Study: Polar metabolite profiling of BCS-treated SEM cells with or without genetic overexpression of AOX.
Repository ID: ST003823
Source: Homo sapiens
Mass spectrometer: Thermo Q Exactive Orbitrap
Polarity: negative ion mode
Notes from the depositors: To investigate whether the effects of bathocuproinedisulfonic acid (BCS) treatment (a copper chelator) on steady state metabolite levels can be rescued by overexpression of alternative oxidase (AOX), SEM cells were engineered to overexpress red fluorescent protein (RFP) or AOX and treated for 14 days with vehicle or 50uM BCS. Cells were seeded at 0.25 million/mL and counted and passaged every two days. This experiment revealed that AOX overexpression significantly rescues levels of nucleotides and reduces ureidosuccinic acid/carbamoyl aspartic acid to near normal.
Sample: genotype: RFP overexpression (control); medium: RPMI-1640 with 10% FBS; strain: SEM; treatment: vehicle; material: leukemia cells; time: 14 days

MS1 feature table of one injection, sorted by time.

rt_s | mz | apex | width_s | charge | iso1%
603 | 227.021 | 5.5e4 | 4 | - | -
603 | 253.144 | 5.5e4 | 4 | - | -
604 | 566.114 | 2.0e5 | 14 | 1 | 20
604 | 384.050 | 4.4e5 | 18 | - | -
604 | 429.058 | 3.7e5 | 12 | - | -
604 | 339.057 | 1.8e5 | 12 | 1 | 21
604 | 421.073 | 1.3e5 | 12 | - | -
604 | 147.077 | 9.2e4 | 19 | - | -
604 | 602.135 | 9.0e4 | 12 | - | -
604 | 138.015 | 8.4e4 | 15 | - | -
604 | 97.029 | 6.5e4 | 16 | - | -
604 | 100.986 | 6.3e4 | 14 | - | -
604 | 211.134 | 6.0e4 | 21 | - | -
606 | 83.014 | 8.0e5 | 15 | - | -
606 | 131.023 | 1.7e5 | 19 | - | -
606 | 346.056 | 1.1e5 | 16 | - | -
606 | 78.959 | 9.7e4 | 14 | - | -
606 | 241.145 | 9.1e4 | 15 | - | -
606 | 505.030 | 8.8e4 | 12 | - | -
606 | 346.046 | 8.2e4 | 12 | - | -
606 | 251.017 | 7.2e4 | 18 | - | -
606 | 116.080 | 6.3e4 | 16 | - | -
606 | 487.100 | 5.8e4 | 7 | - | -
607 | 441.049 | 2.6e5 | 16 | - | -
607 | 403.062 | 1.5e5 | 15 | - | -
607 | 423.039 | 4.3e5 | 15 | - | -
607 | 88.012 | 2.3e5 | 22 | - | -
607 | 152.981 | 2.3e5 | 21 | - | -
607 | 405.029 | 2.1e5 | 17 | - | -
607 | 343.029 | 1.8e5 | 17 | - | -
607 | 166.044 | 1.4e5 | 27 | - | -
607 | 281.028 | 1.3e5 | 18 | 1 | 6
607 | 323.029 | 9.3e4 | 7 | - | -
607 | 299.039 | 9.1e4 | 10 | - | -
607 | 337.041 | 8.7e4 | 3 | - | -
607 | 190.950 | 8.7e4 | 12 | - | -
607 | 220.147 | 8.5e4 | 4 | - | -
607 | 230.999 | 5.6e4 | 6 | - | -
607 | 123.015 | 5.6e4 | 9 | - | -
608 | 426.957 | 3.8e5 | 21 | - | -
608 | 361.039 | 1.5e5 | 15 | - | -
609 | 130.023 | 9.7e5 | 22 | - | -
609 | 420.071 | 4.7e5 | 13 | - | -
609 | 425.003 | 3.5e5 | 19 | - | -
609 | 130.998 | 3.0e5 | 19 | - | -
609 | 149.034 | 2.7e5 | 19 | - | -
609 | 95.980 | 2.0e5 | 167 | - | -
609 | 183.971 | 1.2e5 | 17 | - | -
609 | 208.046 | 1.0e5 | 19 | - | -
609 | 129.023 | 9.4e4 | 19 | - | -
609 | 385.052 | 8.5e4 | 8 | - | -
609 | 381.543 | 7.8e4 | 11 | - | -
609 | 447.992 | 7.0e4 | 12 | - | -
609 | 213.002 | 7.0e4 | 7 | - | -
609 | 301.018 | 6.9e4 | 8 | - | -
609 | 114.056 | 6.8e4 | 11 | - | -
609 | 313.044 | 6.8e4 | 4 | - | -
609 | 640.031 | 6.6e4 | 12 | - | -
609 | 539.001 | 6.3e4 | 14 | - | -
609 | 223.134 | 6.1e4 | 6 | - | -
609 | 145.087 | 5.7e4 | 12 | - | -
609 | 228.205 | 5.5e4 | 15 | - | -
609 | 263.017 | 5.4e4 | 10 | - | -
610 | 390.036 | 9.8e5 | 19 | - | -
610 | 121.029 | 8.1e5 | 9 | - | -
610 | 365.054 | 5.2e5 | 9 | 1 | 14
610 | 347.043 | 3.8e5 | 10 | 1 | 13
610 | 443.013 | 3.7e5 | 19 | 1 | 23
610 | 257.981 | 3.4e5 | 4 | - | -
610 | 217.016 | 2.5e5 | 19 | - | -
610 | 520.990 | 1.9e5 | 12 | - | -
610 | 502.980 | 1.7e5 | 11 | - | -
610 | 364.057 | 1.5e5 | 9 | - | -
610 | 87.006 | 1.4e5 | 9 | - | -
610 | 154.015 | 1.2e5 | 85 | - | -
610 | 178.992 | 1.1e5 | 28 | - | -
610 | 118.023 | 1.1e5 | 12 | - | -
610 | 294.993 | 1.1e5 | 21 | - | -
610 | 461.024 | 1.0e5 | 12 | - | -
610 | 177.040 | 9.4e4 | 46 | - | -
610 | 377.017 | 9.2e4 | 18 | - | -
610 | 617.032 | 8.4e4 | 9 | - | -
610 | 86.033 | 8.3e4 | 22 | - | -
610 | 135.971 | 7.9e4 | 29 | - | -
610 | 439.013 | 7.3e4 | 12 | - | -
610 | 441.068 | 7.0e4 | 10 | - | -
610 | 124.040 | 7.0e4 | 15 | - | -
610 | 216.020 | 6.7e4 | 8 | - | -
610 | 148.994 | 6.7e4 | 6 | - | -
610 | 221.082 | 6.7e4 | 17 | - | -
610 | 209.040 | 6.4e4 | 7 | - | -
610 | 88.040 | 6.4e4 | 42 | - | -
610 | 471.025 | 6.0e4 | 9 | - | -
612 | 191.012 | 1.7e5 | 17 | - | -
612 | 481.039 | 1.7e5 | 9 | 2 | 37
612 | 205.160 | 1.5e5 | 155 | - | -
612 | 96.977 | 1.4e5 | 100 | - | -
612 | 820.087 | 1.4e5 | 11 | - | -
612 | 152.035 | 1.1e5 | 58 | - | -
612 | 487.020 | 9.5e4 | 14 | - | -
